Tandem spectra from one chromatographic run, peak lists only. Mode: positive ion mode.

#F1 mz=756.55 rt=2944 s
# peak_mz	intensity
146.98	1.00
184.07	0.78
226.95	0.39
265.96	0.11
362.92	0.14
551.50	0.22
552.50	0.13
573.49	0.28
574.48	0.19
575.49	0.13
697.47	0.55
698.47	0.29
698.54	0.10
756.55	0.77

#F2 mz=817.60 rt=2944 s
# peak_mz	intensity
158.96	0.13
184.07	0.14
226.95	0.32
242.93	0.17
270.97	0.10
362.93	0.11
393.29	0.08
430.91	0.20
566.88	0.09
666.50	0.13
746.50	0.14
747.50	0.11
750.59	0.09
817.60	1.00

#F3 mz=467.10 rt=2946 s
# peak_mz	intensity
90.97	0.06
125.09	0.06
129.98	0.05
158.97	0.09
170.04	0.06
193.98	0.06
226.95	0.13
242.21	0.06
243.21	0.05
244.26	0.09
270.24	0.05
271.23	0.06
329.07	0.06
467.10	1.00

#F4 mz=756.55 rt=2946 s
# peak_mz	intensity
146.98	0.81
158.96	0.09
164.99	0.11
184.07	1.00
226.95	0.21
441.26	0.11
551.50	0.27
573.48	0.47
574.48	0.22
613.52	0.11
697.48	0.67
698.48	0.20
699.49	0.10
756.54	0.70

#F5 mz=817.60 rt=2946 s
# peak_mz	intensity
129.11	0.07
129.99	0.07
158.96	0.11
184.07	0.16
223.04	0.07
226.95	0.12
239.08	0.06
362.92	0.09
378.92	0.07
399.17	0.06
480.12	0.08
747.49	0.22
750.63	0.06
817.61	1.00

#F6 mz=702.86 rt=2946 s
# peak_mz	intensity
111.12	0.05
158.96	0.16
184.07	0.84
185.07	0.08
226.95	1.00
279.27	0.05
280.27	0.06
294.94	0.11
313.27	0.07
339.29	0.65
340.29	0.18
362.92	0.29
364.26	0.14
430.91	0.07

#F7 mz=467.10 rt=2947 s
# peak_mz	intensity
90.98	0.05
106.95	0.06
129.98	0.06
158.97	0.24
160.96	0.06
226.25	0.07
226.95	0.06
244.26	0.05
329.20	0.06
401.24	0.06
452.41	0.06
467.10	1.00
467.18	0.08

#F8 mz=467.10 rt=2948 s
# peak_mz	intensity
90.98	0.03
129.99	0.13
158.96	0.13
198.97	0.03
226.24	0.04
226.95	0.07
251.13	0.04
311.25	0.04
329.17	0.04
332.25	0.04
464.26	0.04
465.23	0.04
467.10	1.00
467.39	0.04

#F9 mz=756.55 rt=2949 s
# peak_mz	intensity
146.98	1.00
184.07	0.61
226.95	0.37
362.92	0.09
478.32	0.10
573.48	0.34
574.49	0.14
575.48	0.10
614.55	0.10
697.47	0.51
698.48	0.32
699.48	0.12
746.49	0.09
756.55	0.64

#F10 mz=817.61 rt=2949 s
# peak_mz	intensity
69.82	0.06
123.11	0.07
184.07	0.09
226.95	0.10
322.21	0.09
409.91	0.07
428.97	0.07
430.91	0.13
446.90	0.08
746.50	0.25
747.50	0.08
804.51	0.07
805.55	0.08
817.61	1.00

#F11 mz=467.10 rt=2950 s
# peak_mz	intensity
129.98	0.05
130.99	0.05
158.96	0.12
188.15	0.07
192.98	0.06
195.03	0.07
226.95	0.05
230.93	0.05
244.27	0.05
266.96	0.05
271.20	0.07
362.02	0.05
399.19	0.05
467.10	1.00

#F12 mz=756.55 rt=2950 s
# peak_mz	intensity
146.98	1.00
158.96	0.08
164.01	0.09
184.07	0.77
226.95	0.13
441.23	0.17
551.50	0.13
552.50	0.09
573.48	0.47
574.48	0.13
614.57	0.09
697.47	0.63
698.47	0.29
756.55	0.58

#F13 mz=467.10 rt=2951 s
# peak_mz	intensity
127.10	0.04
158.89	0.04
158.96	0.15
175.00	0.04
225.12	0.06
226.95	0.11
227.13	0.04
236.13	0.04
244.26	0.05
247.03	0.05
265.05	0.04
311.08	0.05
393.30	0.04
467.10	1.00

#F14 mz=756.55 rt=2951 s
# peak_mz	intensity
146.98	1.00
184.07	0.58
226.95	0.26
339.28	0.07
362.93	0.12
551.50	0.12
552.50	0.06
573.48	0.33
574.49	0.12
575.50	0.07
697.47	0.42
698.47	0.18
699.47	0.11
756.55	0.68

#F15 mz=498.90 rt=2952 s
# peak_mz	intensity
46.61	0.05
59.54	0.05
87.64	0.06
90.98	0.25
133.10	0.05
158.96	1.00
159.96	0.05
160.97	0.10
226.95	0.63
340.31	0.05
429.33	0.05
495.40	0.05
495.56	0.07
497.31	0.05

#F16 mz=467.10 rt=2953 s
# peak_mz	intensity
129.98	0.05
152.14	0.05
158.96	0.09
200.25	0.05
226.95	0.12
240.10	0.06
242.20	0.06
242.25	0.06
244.25	0.04
362.03	0.05
467.10	1.00

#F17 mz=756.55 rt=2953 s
# peak_mz	intensity
146.98	1.00
164.99	0.06
184.07	0.48
185.08	0.07
226.95	0.20
362.93	0.08
441.24	0.08
551.50	0.29
573.48	0.29
574.48	0.09
697.47	0.37
698.48	0.09
699.48	0.08
756.55	0.36

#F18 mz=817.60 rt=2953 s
# peak_mz	intensity
164.96	0.09
184.08	0.09
226.95	0.18
362.93	0.21
393.30	0.15
430.91	0.20
498.90	0.10
746.49	0.20
747.50	0.12
750.59	0.12
755.51	0.10
804.55	0.09
815.59	0.15
817.61	1.00

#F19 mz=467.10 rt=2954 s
# peak_mz	intensity
90.98	0.04
125.09	0.04
129.98	0.07
158.96	0.03
226.95	0.11
227.95	0.07
244.27	0.04
335.68	0.04
344.00	0.04
465.36	0.05
467.10	1.00

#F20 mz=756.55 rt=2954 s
# peak_mz	intensity
146.98	1.00
184.07	0.80
226.95	0.21
339.29	0.10
362.93	0.10
430.91	0.16
441.24	0.13
500.30	0.09
551.51	0.17
573.48	0.53
574.49	0.19
697.48	0.50
698.48	0.15
756.55	0.65

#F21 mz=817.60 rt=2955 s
# peak_mz	intensity
158.96	0.11
184.07	0.10
215.65	0.07
218.92	0.08
226.95	0.26
362.92	0.09
362.95	0.10
430.91	0.09
474.92	0.08
504.30	0.07
746.53	0.07
747.49	0.12
747.56	0.10
817.61	1.00

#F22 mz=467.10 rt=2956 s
# peak_mz	intensity
129.99	0.06
158.96	0.15
198.96	0.05
226.95	0.15
244.26	0.05
301.07	0.05
399.15	0.05
400.20	0.05
467.10	1.00
467.38	0.05

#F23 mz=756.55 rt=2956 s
# peak_mz	intensity
146.98	1.00
184.07	0.83
226.95	0.36
242.93	0.07
362.92	0.08
420.88	0.10
430.91	0.08
441.25	0.07
551.50	0.12
573.48	0.31
574.49	0.09
697.47	0.51
698.48	0.25
756.55	0.45

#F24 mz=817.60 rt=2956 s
# peak_mz	intensity
184.08	0.09
185.08	0.08
209.08	0.08
226.95	0.24
310.91	0.09
362.92	0.11
431.91	0.08
498.89	0.08
746.50	0.12
747.50	0.09
748.50	0.12
756.53	0.11
806.66	0.08
817.61	1.00

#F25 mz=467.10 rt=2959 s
# peak_mz	intensity
86.96	0.04
90.98	0.04
129.99	0.07
158.96	0.15
226.95	0.14
228.06	0.04
329.24	0.03
377.20	0.03
427.27	0.03
467.10	1.00
467.22	0.04

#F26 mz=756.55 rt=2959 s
# peak_mz	intensity
146.98	1.00
184.07	0.61
226.95	0.14
362.94	0.08
409.31	0.07
430.91	0.06
500.31	0.10
551.50	0.28
552.50	0.10
573.48	0.47
574.48	0.09
697.48	0.39
698.47	0.22
756.55	0.51

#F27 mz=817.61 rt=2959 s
# peak_mz	intensity
162.95	0.07
184.07	0.16
226.95	0.14
270.99	0.14
362.93	0.10
366.92	0.08
393.30	0.07
430.91	0.10
498.90	0.08
573.49	0.07
746.51	0.12
747.52	0.10
750.52	0.07
817.61	1.00

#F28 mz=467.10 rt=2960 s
# peak_mz	intensity
128.95	0.05
129.98	0.06
158.96	0.16
168.15	0.06
226.96	0.15
244.26	0.10
399.16	0.04
466.74	0.05
467.03	0.06
467.10	1.00

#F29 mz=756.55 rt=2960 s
# peak_mz	intensity
146.98	1.00
184.07	1.00
226.95	0.20
330.29	0.08
441.23	0.07
498.90	0.09
551.49	0.12
552.51	0.07
573.48	0.38
574.48	0.19
697.47	0.39
698.47	0.19
699.49	0.11
756.55	0.64

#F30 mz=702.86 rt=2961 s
# peak_mz	intensity
125.00	0.07
158.96	0.14
184.07	1.00
226.95	0.96
261.26	0.07
264.27	0.12
265.25	0.06
279.27	0.12
294.94	0.18
339.29	0.75
340.29	0.30
362.92	0.33
364.26	0.11
430.91	0.14

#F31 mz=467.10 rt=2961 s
# peak_mz	intensity
52.10	0.05
107.97	0.04
128.95	0.05
129.99	0.11
158.96	0.08
191.07	0.05
226.95	0.19
228.95	0.05
467.10	1.00
467.24	0.04

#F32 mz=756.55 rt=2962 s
# peak_mz	intensity
146.98	1.00
165.00	0.08
184.07	0.78
226.95	0.09
294.93	0.09
441.24	0.14
551.50	0.12
573.48	0.43
574.48	0.17
575.50	0.13
697.48	0.65
698.47	0.21
698.52	0.08
756.54	0.54

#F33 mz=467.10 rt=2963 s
# peak_mz	intensity
129.99	0.11
158.96	0.14
197.98	0.05
226.95	0.05
227.95	0.06
244.27	0.07
329.18	0.05
343.01	0.07
428.29	0.05
465.22	0.05
467.03	0.07
467.10	1.00

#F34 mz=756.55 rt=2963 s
# peak_mz	intensity
146.98	1.00
184.07	0.74
226.95	0.31
326.20	0.07
362.92	0.08
363.93	0.07
423.31	0.07
551.50	0.16
552.51	0.09
573.48	0.36
574.49	0.12
697.47	0.44
698.48	0.25
756.56	0.49

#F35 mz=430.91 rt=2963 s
# peak_mz	intensity
83.90	0.07
90.97	0.11
156.94	0.07
158.88	0.08
158.96	1.00
179.03	0.06
199.00	0.06
226.76	0.08
226.95	0.39
227.96	0.07
311.29	0.07
341.36	0.11
393.29	0.12
429.31	0.17

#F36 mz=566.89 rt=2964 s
# peak_mz	intensity
57.28	0.02
90.97	0.02
158.96	0.49
159.97	0.03
226.66	0.02
226.95	1.00
227.95	0.11
228.95	0.04
254.24	0.02
284.90	0.02
362.92	0.05
367.19	0.02
430.92	0.02

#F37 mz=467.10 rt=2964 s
# peak_mz	intensity
129.98	0.06
158.97	0.23
167.01	0.07
226.95	0.19
227.96	0.06
265.97	0.06
400.18	0.05
467.10	1.00

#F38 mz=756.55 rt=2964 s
# peak_mz	intensity
146.98	1.00
184.07	0.66
226.95	0.45
362.92	0.30
430.91	0.12
441.23	0.12
500.31	0.19
551.50	0.20
573.48	0.75
574.48	0.14
697.47	0.55
698.48	0.26
699.48	0.12
756.55	0.56

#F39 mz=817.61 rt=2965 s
# peak_mz	intensity
158.96	0.09
184.07	0.08
186.99	0.07
226.95	0.15
244.92	0.07
267.97	0.06
270.98	0.07
294.93	0.10
430.91	0.08
448.37	0.07
566.89	0.08
746.50	0.12
747.52	0.08
817.60	1.00

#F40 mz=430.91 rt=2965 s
# peak_mz	intensity
71.59	0.09
82.80	0.09
90.98	0.19
124.59	0.09
158.96	1.00
159.97	0.13
165.08	0.07
176.95	0.09
226.95	0.19
281.18	0.08
311.30	0.09
376.33	0.08
393.29	0.09
429.32	0.06

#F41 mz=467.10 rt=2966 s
# peak_mz	intensity
129.99	0.07
158.96	0.25
181.02	0.05
226.95	0.32
227.95	0.05
235.13	0.06
465.26	0.06
467.03	0.06
467.10	1.00
467.27	0.05

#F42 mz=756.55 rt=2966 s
# peak_mz	intensity
119.09	0.09
146.98	1.00
158.96	0.15
184.07	0.58
226.95	0.26
362.92	0.10
551.50	0.28
552.50	0.08
573.48	0.37
574.48	0.15
697.47	0.49
698.48	0.11
699.48	0.11
756.55	0.48

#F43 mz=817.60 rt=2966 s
# peak_mz	intensity
158.95	0.09
184.07	0.20
226.95	0.23
294.93	0.08
352.88	0.07
362.94	0.09
430.91	0.14
599.49	0.08
680.54	0.07
727.55	0.08
746.06	0.09
746.50	0.24
756.55	0.08
817.61	1.00

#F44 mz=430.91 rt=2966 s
# peak_mz	intensity
48.46	0.07
90.98	0.06
158.96	1.00
177.98	0.06
226.95	0.21
226.98	0.07
311.30	0.11
393.31	0.11
429.31	0.05

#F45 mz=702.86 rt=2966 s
# peak_mz	intensity
158.96	0.20
184.07	0.69
185.07	0.07
226.95	1.00
264.27	0.21
279.27	0.05
280.27	0.05
294.94	0.11
339.29	0.37
340.29	0.09
362.92	0.32
364.26	0.12
430.91	0.08
520.51	0.05

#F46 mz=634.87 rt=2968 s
# peak_mz	intensity
90.97	0.03
137.00	0.02
158.96	0.17
226.95	1.00
227.95	0.05
228.95	0.04
294.94	0.08
362.92	0.11
430.91	0.03
431.91	0.02
632.58	0.02

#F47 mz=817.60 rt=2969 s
# peak_mz	intensity
158.95	0.06
184.07	0.10
186.08	0.06
226.95	0.23
242.93	0.10
294.93	0.07
324.96	0.06
362.93	0.14
378.90	0.06
430.92	0.06
746.51	0.14
750.60	0.15
804.59	0.06
817.60	1.00

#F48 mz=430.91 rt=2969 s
# peak_mz	intensity
88.06	0.08
90.98	0.13
130.08	0.08
150.28	0.06
158.96	1.00
159.03	0.07
159.97	0.07
160.96	0.05
226.95	0.18
227.95	0.07
310.28	0.06
311.29	0.05
367.21	0.07

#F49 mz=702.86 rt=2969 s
# peak_mz	intensity
158.97	0.09
184.07	0.61
185.07	0.05
186.07	0.04
226.95	1.00
264.27	0.15
294.94	0.16
339.29	0.34
340.29	0.13
341.30	0.04
362.92	0.25
364.26	0.08
430.91	0.07
562.53	0.04

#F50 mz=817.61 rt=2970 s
# peak_mz	intensity
135.02	0.09
158.96	0.11
184.07	0.12
226.95	0.20
268.96	0.09
324.01	0.08
325.08	0.09
362.92	0.11
430.91	0.19
498.89	0.09
725.56	0.11
746.51	0.15
747.53	0.10
817.60	1.00

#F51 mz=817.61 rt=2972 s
# peak_mz	intensity
57.37	0.08
93.23	0.07
163.14	0.07
164.01	0.08
184.07	0.13
224.08	0.07
226.95	0.32
265.96	0.07
362.92	0.14
410.15	0.07
420.90	0.07
498.90	0.15
747.49	0.12
817.61	1.00

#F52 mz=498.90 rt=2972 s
# peak_mz	intensity
55.01	0.06
90.98	0.05
93.99	0.05
156.99	0.06
158.96	1.00
159.97	0.10
160.97	0.06
226.95	0.61
227.95	0.06
228.96	0.05
298.92	0.09
455.32	0.05
467.25	0.05
499.19	0.06

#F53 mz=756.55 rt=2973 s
# peak_mz	intensity
146.98	1.00
164.99	0.08
184.07	0.37
226.95	0.14
265.97	0.06
362.92	0.10
551.50	0.10
573.48	0.15
574.49	0.08
613.54	0.08
697.47	0.24
698.48	0.12
699.47	0.08
756.54	0.65

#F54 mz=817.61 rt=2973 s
# peak_mz	intensity
184.07	0.17
215.18	0.07
226.95	0.15
242.92	0.07
362.92	0.11
430.91	0.09
583.87	0.07
702.86	0.09
746.51	0.19
747.51	0.20
750.59	0.13
785.53	0.08
804.54	0.07
817.60	1.00

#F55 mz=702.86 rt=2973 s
# peak_mz	intensity
121.10	0.05
158.96	0.12
184.07	0.59
226.95	1.00
228.95	0.05
247.24	0.05
264.27	0.15
279.26	0.07
294.94	0.14
339.29	0.54
340.29	0.12
362.92	0.28
364.26	0.09
520.51	0.05

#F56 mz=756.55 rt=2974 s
# peak_mz	intensity
146.98	1.00
158.97	0.12
184.07	0.77
226.95	0.33
441.23	0.12
551.50	0.24
552.51	0.21
573.48	0.50
574.48	0.16
575.48	0.13
697.47	0.53
698.48	0.38
699.49	0.14
756.54	0.67

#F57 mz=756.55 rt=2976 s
# peak_mz	intensity
146.98	1.00
164.00	0.11
184.07	0.52
226.95	0.32
430.91	0.14
441.22	0.12
551.50	0.25
552.50	0.10
573.48	0.32
574.48	0.13
697.48	0.48
698.48	0.17
699.49	0.09
756.55	0.70

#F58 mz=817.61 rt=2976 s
# peak_mz	intensity
158.97	0.06
188.95	0.08
226.95	0.17
242.93	0.10
258.89	0.07
270.98	0.07
362.93	0.26
430.92	0.09
543.51	0.07
566.88	0.09
746.51	0.16
748.51	0.10
750.59	0.08
817.61	1.00

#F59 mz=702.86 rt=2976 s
# peak_mz	intensity
184.07	0.44
226.95	1.00
227.95	0.08
264.27	0.13
265.27	0.07
279.27	0.05
294.94	0.11
339.29	0.48
340.29	0.15
362.92	0.29
364.26	0.15
430.91	0.18
502.48	0.05
520.51	0.05

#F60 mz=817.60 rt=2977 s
# peak_mz	intensity
115.09	0.09
158.96	0.14
184.07	0.17
185.08	0.08
226.95	0.26
294.94	0.11
379.92	0.08
430.91	0.11
430.93	0.15
498.88	0.08
725.56	0.10
746.50	0.18
747.50	0.08
817.60	1.00

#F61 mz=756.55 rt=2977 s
# peak_mz	intensity
146.98	1.00
158.96	0.13
184.07	0.61
226.95	0.36
240.24	0.09
362.93	0.09
551.50	0.14
552.50	0.14
573.48	0.45
574.49	0.17
697.47	0.42
698.48	0.37
699.48	0.10
756.55	0.48

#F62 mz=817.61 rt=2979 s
# peak_mz	intensity
158.96	0.08
162.95	0.07
184.07	0.11
226.95	0.17
242.92	0.09
362.92	0.11
362.93	0.08
430.91	0.24
430.98	0.07
498.89	0.18
566.88	0.07
746.50	0.14
747.49	0.13
817.61	1.00

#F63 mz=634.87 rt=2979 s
# peak_mz	intensity
158.96	0.21
160.97	0.03
226.95	1.00
227.95	0.05
228.95	0.02
294.93	0.06
362.92	0.11
430.91	0.07

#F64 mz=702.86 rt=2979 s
# peak_mz	intensity
158.96	0.14
184.07	0.50
226.95	1.00
227.95	0.07
264.27	0.13
265.27	0.10
294.94	0.12
313.27	0.04
339.29	0.32
340.29	0.12
362.92	0.22
364.26	0.11
430.91	0.12
520.51	0.04

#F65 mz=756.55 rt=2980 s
# peak_mz	intensity
146.98	1.00
158.96	0.16
184.07	0.91
226.95	0.47
294.93	0.09
362.93	0.12
441.24	0.12
551.50	0.26
573.48	0.41
574.48	0.10
697.47	0.57
698.48	0.20
699.49	0.14
756.56	0.63

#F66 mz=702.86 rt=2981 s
# peak_mz	intensity
158.96	0.12
184.07	0.58
226.95	1.00
227.95	0.05
264.27	0.15
265.27	0.04
279.26	0.07
294.94	0.13
313.27	0.04
339.29	0.30
340.29	0.15
362.93	0.28
430.91	0.08
520.51	0.04

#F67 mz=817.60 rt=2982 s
# peak_mz	intensity
158.96	0.07
175.94	0.07
184.07	0.12
226.95	0.13
227.95	0.06
294.94	0.07
362.92	0.25
381.90	0.07
430.92	0.11
515.88	0.06
746.52	0.22
747.51	0.09
750.57	0.13
817.61	1.00

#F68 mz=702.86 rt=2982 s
# peak_mz	intensity
158.96	0.09
184.07	0.58
226.95	1.00
264.27	0.16
279.27	0.09
294.94	0.09
313.27	0.07
339.29	0.32
340.29	0.11
362.92	0.38
364.26	0.13
430.91	0.13
498.91	0.07
520.50	0.06

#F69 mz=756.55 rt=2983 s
# peak_mz	intensity
146.98	1.00
158.96	0.20
159.97	0.19
164.99	0.15
184.07	0.75
226.95	0.16
362.92	0.18
500.31	0.19
551.50	0.17
573.48	0.79
574.49	0.19
697.47	0.56
698.48	0.25
756.55	0.75

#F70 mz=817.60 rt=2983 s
# peak_mz	intensity
93.78	0.07
158.97	0.11
167.98	0.06
184.07	0.15
226.95	0.09
271.98	0.06
362.92	0.20
430.91	0.14
502.88	0.07
566.88	0.08
746.49	0.10
748.51	0.06
756.55	0.08
817.61	1.00

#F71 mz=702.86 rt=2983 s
# peak_mz	intensity
158.96	0.13
184.07	0.54
185.07	0.04
226.95	1.00
227.95	0.05
264.27	0.09
279.27	0.05
294.94	0.14
313.27	0.03
339.29	0.29
340.29	0.10
362.92	0.29
364.26	0.08
430.91	0.12

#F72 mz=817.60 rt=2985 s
# peak_mz	intensity
146.97	0.10
184.07	0.15
226.95	0.32
352.90	0.08
430.91	0.10
450.03	0.07
498.89	0.09
746.51	0.17
747.51	0.09
748.69	0.07
813.54	0.08
815.58	0.08
817.60	1.00
817.77	0.11

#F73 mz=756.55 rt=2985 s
# peak_mz	intensity
146.98	1.00
184.07	0.45
226.95	0.39
362.92	0.13
420.88	0.09
430.92	0.10
500.31	0.12
551.50	0.23
552.51	0.15
573.48	0.31
614.54	0.09
697.48	0.66
698.47	0.20
756.55	0.61

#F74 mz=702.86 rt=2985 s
# peak_mz	intensity
158.96	0.19
184.07	0.48
226.95	1.00
227.95	0.07
264.27	0.18
279.27	0.05
294.94	0.09
339.29	0.33
340.29	0.15
341.29	0.05
362.92	0.40
363.93	0.05
364.26	0.05
430.91	0.18

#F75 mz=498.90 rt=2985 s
# peak_mz	intensity
75.10	0.03
90.98	0.21
97.68	0.04
110.00	0.03
158.96	1.00
159.03	0.03
159.97	0.04
195.00	0.03
226.92	0.04
226.95	0.73
227.95	0.09
339.29	0.04
457.33	0.04
496.59	0.04

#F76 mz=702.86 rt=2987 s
# peak_mz	intensity
158.96	0.11
184.07	0.37
226.95	1.00
227.95	0.05
264.27	0.11
279.27	0.04
294.94	0.09
339.29	0.35
340.29	0.11
362.92	0.27
364.26	0.04
430.91	0.15
431.92	0.06
498.91	0.06

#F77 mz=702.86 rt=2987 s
# peak_mz	intensity
158.96	0.13
184.07	0.41
226.95	0.65
294.94	0.19
339.29	0.29
340.29	0.17
362.92	0.54
363.93	0.08
364.26	0.15
365.26	0.08
430.91	1.00
498.89	0.14
561.52	0.09
702.54	0.08

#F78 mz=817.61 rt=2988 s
# peak_mz	intensity
122.92	0.08
167.98	0.09
184.07	0.11
226.95	0.36
294.93	0.10
354.10	0.09
430.91	0.12
498.91	0.11
566.91	0.09
636.51	0.08
746.52	0.15
747.51	0.17
817.61	1.00
817.80	0.10

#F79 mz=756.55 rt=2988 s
# peak_mz	intensity
146.98	1.00
158.96	0.11
164.00	0.09
184.07	0.43
226.95	0.22
362.93	0.10
420.88	0.09
551.50	0.15
573.48	0.23
574.50	0.14
613.55	0.08
697.48	0.38
698.48	0.20
756.55	0.66

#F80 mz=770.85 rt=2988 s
# peak_mz	intensity
158.96	0.10
184.07	0.09
226.95	1.00
227.95	0.05
294.93	0.15
362.92	0.63
363.93	0.06
364.94	0.04
385.28	0.03
430.91	0.39
431.92	0.06
498.91	0.11
566.88	0.05
634.88	0.04

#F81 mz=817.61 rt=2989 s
# peak_mz	intensity
129.98	0.07
226.95	0.30
270.98	0.07
299.17	0.09
362.92	0.10
363.93	0.08
430.91	0.09
447.34	0.07
500.28	0.10
746.50	0.14
747.52	0.16
748.49	0.07
750.60	0.08
817.61	1.00

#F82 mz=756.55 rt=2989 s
# peak_mz	intensity
146.98	1.00
158.97	0.10
184.07	0.43
226.95	0.33
362.92	0.18
551.51	0.14
552.51	0.12
573.48	0.29
574.48	0.12
575.46	0.09
697.48	0.38
698.47	0.26
699.49	0.11
756.54	0.51

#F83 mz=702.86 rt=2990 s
# peak_mz	intensity
121.10	0.03
158.96	0.18
163.15	0.04
184.07	0.22
185.08	0.04
226.95	1.00
227.95	0.06
264.27	0.14
294.94	0.11
339.29	0.16
340.29	0.06
362.92	0.37
364.26	0.06
430.91	0.11

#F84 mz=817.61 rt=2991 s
# peak_mz	intensity
185.07	0.08
226.95	0.31
270.97	0.10
294.94	0.13
362.92	0.17
430.92	0.19
465.25	0.08
573.49	0.08
725.55	0.10
746.49	0.32
747.49	0.21
817.52	0.08
817.61	1.00
817.87	0.08

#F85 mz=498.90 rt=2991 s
# peak_mz	intensity
65.23	0.03
90.98	0.14
134.64	0.03
150.40	0.03
153.36	0.03
158.96	1.00
226.55	0.03
226.95	0.73
226.99	0.04
227.95	0.03
233.09	0.03
251.11	0.03
272.30	0.03
298.92	0.03

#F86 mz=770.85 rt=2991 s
# peak_mz	intensity
158.96	0.13
164.01	0.03
184.07	0.06
226.95	1.00
227.95	0.03
294.94	0.09
362.92	0.45
385.27	0.03
430.91	0.22
431.91	0.03
498.89	0.07
498.96	0.03
566.89	0.04
634.87	0.03

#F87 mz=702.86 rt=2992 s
# peak_mz	intensity
158.96	0.12
184.07	0.27
226.95	1.00
227.95	0.05
264.27	0.05
265.27	0.04
279.26	0.03
294.93	0.11
339.29	0.23
340.29	0.09
362.92	0.32
364.26	0.07
430.91	0.13
498.90	0.04

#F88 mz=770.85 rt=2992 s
# peak_mz	intensity
146.00	0.03
158.96	0.17
184.07	0.04
190.07	0.03
226.95	1.00
227.96	0.06
294.94	0.19
362.92	0.62
363.93	0.07
364.93	0.05
430.91	0.39
431.92	0.05
498.90	0.06
629.55	0.04

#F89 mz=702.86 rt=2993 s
# peak_mz	intensity
155.01	0.03
158.96	0.15
184.07	0.25
226.95	1.00
227.95	0.07
264.27	0.07
279.27	0.05
294.94	0.11
339.29	0.17
340.29	0.07
362.92	0.27
363.93	0.03
364.26	0.04
430.91	0.14

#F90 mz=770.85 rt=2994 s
# peak_mz	intensity
90.97	0.04
158.96	0.10
184.07	0.03
226.95	1.00
227.95	0.03
294.94	0.11
295.95	0.04
362.92	0.39
363.93	0.06
430.91	0.28
432.92	0.03
498.89	0.07
566.88	0.03
634.87	0.03

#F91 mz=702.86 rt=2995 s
# peak_mz	intensity
158.96	0.10
184.07	0.17
226.95	1.00
227.95	0.04
228.96	0.04
264.26	0.06
294.94	0.12
339.29	0.14
340.29	0.07
362.92	0.31
363.93	0.05
364.93	0.04
430.91	0.15
703.20	0.04

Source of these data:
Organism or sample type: Homo sapiens
Instrument: maXis
Study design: Sputum samples from people with cystic fibrosis are compared with samples from non-CF (healthy) individuals by LC-MS/MS on a maXis instrument. The design supports a comparison of disease groups.
Material: sputum
Method: maXis instrument, HPLC
Clinical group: non-CF healthy
Study: CF sputum HPLC CF v non-CF maxis
Repository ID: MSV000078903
